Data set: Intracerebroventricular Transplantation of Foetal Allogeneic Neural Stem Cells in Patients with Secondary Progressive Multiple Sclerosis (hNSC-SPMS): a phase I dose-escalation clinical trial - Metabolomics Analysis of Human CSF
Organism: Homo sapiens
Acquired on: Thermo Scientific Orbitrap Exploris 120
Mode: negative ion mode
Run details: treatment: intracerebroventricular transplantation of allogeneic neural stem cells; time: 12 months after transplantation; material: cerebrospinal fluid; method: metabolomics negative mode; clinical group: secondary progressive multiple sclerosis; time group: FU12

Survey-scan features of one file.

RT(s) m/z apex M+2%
225 149.061 2.1e5 -
225 121.030 2.0e5 -
225 803.161 2.0e5 51
225 237.098 1.7e5 -
225 159.066 1.7e5 -
225 372.294 1.3e5 -
225 453.271 1.2e5 -
225 341.109 1.2e5 -
225 870.623 1.2e5 -
225 216.063 1.1e5 -
225 173.046 1.1e5 -
225 117.056 1.1e5 -
225 351.221 1.0e5 -
225 215.093 1.0e5 -
225 179.056 1.0e5 -
225 175.933 9.4e4 -
225 171.066 9.4e4 -
225 461.349 9.3e4 -
225 231.087 9.0e4 -
225 161.100 8.9e4 -
225 631.247 8.6e4 -
225 177.056 8.4e4 -
225 465.109 8.0e4 -
226 669.175 5.8e5 30
226 846.623 4.0e5 26
226 403.306 3.7e5 -
226 232.925 3.2e5 -
226 172.958 2.8e5 -
226 174.887 2.7e5 -
226 179.035 2.5e5 -
226 185.043 2.1e5 -
226 377.290 1.8e5 -
226 820.608 1.8e5 -
226 222.125 1.8e5 -
226 94.925 1.5e5 -
226 844.607 1.5e5 -
226 376.279 1.4e5 -
226 201.906 1.2e5 -
226 222.121 9.8e4 -
226 223.118 8.7e4 -
226 816.576 8.7e4 -
226 176.884 8.7e4 -
226 361.259 8.6e4 -
226 185.082 8.2e4 -
226 707.095 7.8e4 -
226 684.173 7.1e4 -
226 818.592 7.1e4 -
226 136.892 9.4e5 -
226 593.122 6.7e5 -
226 445.085 6.0e5 21
226 160.936 3.9e5 -
226 223.798 3.7e5 48
226 520.394 2.7e5 -
226 116.972 2.7e5 -
226 92.928 2.7e5 -
226 871.691 2.5e5 -
226 135.895 2.5e5 -
226 75.009 1.7e5 -
226 132.900 1.4e5 -
226 832.608 1.3e5 -
226 131.035 1.3e5 -
226 149.945 1.2e5 -
226 161.914 1.2e5 -
226 130.957 1.1e5 -
226 536.381 1.1e5 -
226 671.118 1.0e5 -
226 83.025 9.3e4 -
226 535.135 9.0e4 -
226 103.957 8.8e4 -
226 729.142 8.5e4 -
226 843.660 8.2e4 -
226 547.422 8.1e4 -
226 134.897 7.4e4 -
226 804.612 6.9e4 -
226 351.203 4.9e5 -
226 655.159 4.0e5 41
226 167.837 2.7e5 -
226 212.835 2.0e5 -
226 214.833 1.9e5 -
226 869.675 1.7e5 -
226 653.144 1.0e5 -
226 857.674 6.7e4 -
226 521.137 1.4e6 -
226 221.800 2.6e5 -
226 173.082 2.2e5 -
226 145.051 1.6e5 -
226 100.934 1.1e5 -
226 170.833 9.7e4 -
226 403.270 6.7e4 -
227 187.098 2.3e5 -
227 208.935 2.0e5 -
227 272.883 1.8e5 -
227 223.082 1.1e5 -
227 247.843 9.7e4 -
227 210.932 8.8e4 -
227 245.845 8.6e4 -
227 201.026 1.1e6 14
227 234.976 5.9e5 -
227 217.003 5.4e5 -
227 146.966 3.5e5 -
227 235.974 3.4e5 -
227 236.971 2.3e5 -
227 223.021 2.2e5 -
227 187.010 2.1e5 -
227 115.040 2.1e5 -
227 119.947 1.6e5 -
227 174.002 1.4e5 -
227 202.026 1.4e5 -
227 305.023 1.3e5 -
227 202.987 1.1e5 -
227 283.029 1.0e5 -
227 171.028 9.9e4 -
227 209.004 9.7e4 -
227 291.007 9.3e4 -
227 124.002 7.5e4 -
228 156.991 3.7e5 -
228 157.087 2.4e5 -
228 269.212 1.9e5 -
228 297.244 1.3e5 -
228 143.071 1.3e5 -
228 142.975 7.5e4 -
228 196.902 5.8e5 -
228 171.103 3.8e5 -
228 161.046 3.8e5 -
228 118.924 6.5e5 -
228 277.874 5.9e5 -
228 176.949 2.6e5 -
228 201.893 2.4e5 -
228 185.118 1.6e5 -
228 242.176 1.4e5 -
228 202.929 1.3e5 -
228 174.954 1.0e5 -
228 199.134 8.9e4 -
228 100.968 8.6e4 -
228 343.213 7.2e4 -
228 136.892 1.1e6 -
228 98.972 9.4e5 -
228 135.895 4.2e5 37
228 278.870 3.8e5 -
228 180.941 3.5e5 -
228 122.970 2.2e5 -
228 96.976 2.1e5 -
228 311.169 1.5e5 -
228 156.997 1.4e5 -
228 158.993 1.4e5 -
228 213.150 1.4e5 -
228 122.072 1.2e5 -
228 244.939 1.0e5 -
228 416.814 1.0e5 -
228 161.914 9.3e4 -
228 260.873 7.6e4 -
229 96.960 1.2e6 -
229 178.945 5.0e5 -
229 238.912 2.6e5 -
229 132.900 2.0e5 -
229 356.848 1.9e5 -
229 290.903 1.6e5 -
229 316.890 1.4e5 -
229 436.821 1.2e5 -
229 238.892 1.2e5 -
229 143.108 1.1e5 -
229 216.909 9.5e4 -
229 292.900 9.3e4 -
229 240.908 9.2e4 -
229 318.885 7.1e4 -
229 392.824 6.9e4 -
229 176.901 6.7e4 -
229 352.856 2.7e5 96
229 236.916 2.6e5 -
229 340.796 1.6e5 -
229 338.795 1.2e5 -
229 337.796 1.0e5 -
229 325.184 9.8e4 -
229 258.918 8.9e4 -
229 317.922 7.5e4 -
229 339.796 6.8e4 -
229 155.002 6.4e5 -
229 257.176 4.6e5 -
229 157.123 3.6e5 -
229 334.797 9.0e4 -
229 65.015 1.2e6 -
229 240.871 2.8e5 -
229 191.020 2.7e5 -
229 132.929 2.2e5 -
229 237.871 1.7e5 -
229 234.872 1.6e5 -
229 239.871 1.1e5 -
229 154.947 8.3e4 -
229 158.893 8.0e4 -
229 146.926 7.4e4 -
230 171.139 4.7e5 -
230 88.988 3.0e5 -
230 238.870 2.1e5 -
230 159.894 1.1e5 -
230 236.870 1.1e5 -
230 147.947 2.4e5 -
230 242.873 1.0e5 -
230 271.228 9.4e4 -
230 205.867 8.0e4 -
230 203.869 8.0e4 -
